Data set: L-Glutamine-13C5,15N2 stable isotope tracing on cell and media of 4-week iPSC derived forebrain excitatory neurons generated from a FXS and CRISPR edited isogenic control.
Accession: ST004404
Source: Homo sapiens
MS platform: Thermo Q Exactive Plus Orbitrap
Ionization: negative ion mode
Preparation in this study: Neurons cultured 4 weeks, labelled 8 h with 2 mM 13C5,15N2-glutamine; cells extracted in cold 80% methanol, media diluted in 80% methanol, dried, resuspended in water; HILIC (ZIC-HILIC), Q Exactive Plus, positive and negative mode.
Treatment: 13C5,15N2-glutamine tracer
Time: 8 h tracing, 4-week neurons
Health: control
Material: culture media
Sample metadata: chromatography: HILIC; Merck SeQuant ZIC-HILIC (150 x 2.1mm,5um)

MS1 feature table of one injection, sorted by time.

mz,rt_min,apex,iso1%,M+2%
89.042,8.73,4.0e5,-,-
92.046,8.73,2.1e5,-,-
90.039,8.73,1.4e5,-,-
301.046,8.73,1.2e5,-,-
119.016,8.73,1.2e5,-,-
91.043,8.73,9.3e4,-,-
300.049,8.73,9.2e4,-,-
89.036,8.76,4.7e5,-,-
90.046,8.76,2.2e5,-,-
150.039,8.80,3.8e5,-,-
149.036,8.80,2.5e5,-,-
272.054,8.80,1.2e5,4,-
334.126,8.83,4.5e5,11,2
158.081,8.83,1.3e5,-,-
253.217,8.83,8.8e4,-,-
248.984,8.88,1.2e5,-,-
427.027,8.88,1.3e5,-,-
149.036,8.90,3.4e5,-,-
154.061,8.90,3.2e5,-,-
341.005,8.90,1.9e5,12,-
172.957,8.90,9.7e4,-,-
177.040,8.90,9.3e4,-,-
363.034,8.90,8.3e4,-,-
195.050,8.90,8.2e4,-,-
103.039,8.92,1.4e5,-,-
175.024,8.92,8.4e4,-,-
103.998,8.95,8.4e4,-,-
428.027,8.95,1.3e5,-,-
323.029,8.95,8.9e4,-,-
150.039,8.97,6.4e5,-,-
121.032,8.97,4.6e5,-,-
150.030,8.97,4.1e5,-,-
118.022,8.97,3.2e5,-,-
232.010,8.97,2.1e5,3,-
487.101,8.97,1.8e5,22,6
192.017,8.97,1.7e5,-,-
429.058,8.97,1.2e5,14,-
192.022,8.97,1.2e5,-,-
74.992,8.97,1.1e5,-,-
190.017,8.97,1.0e5,-,-
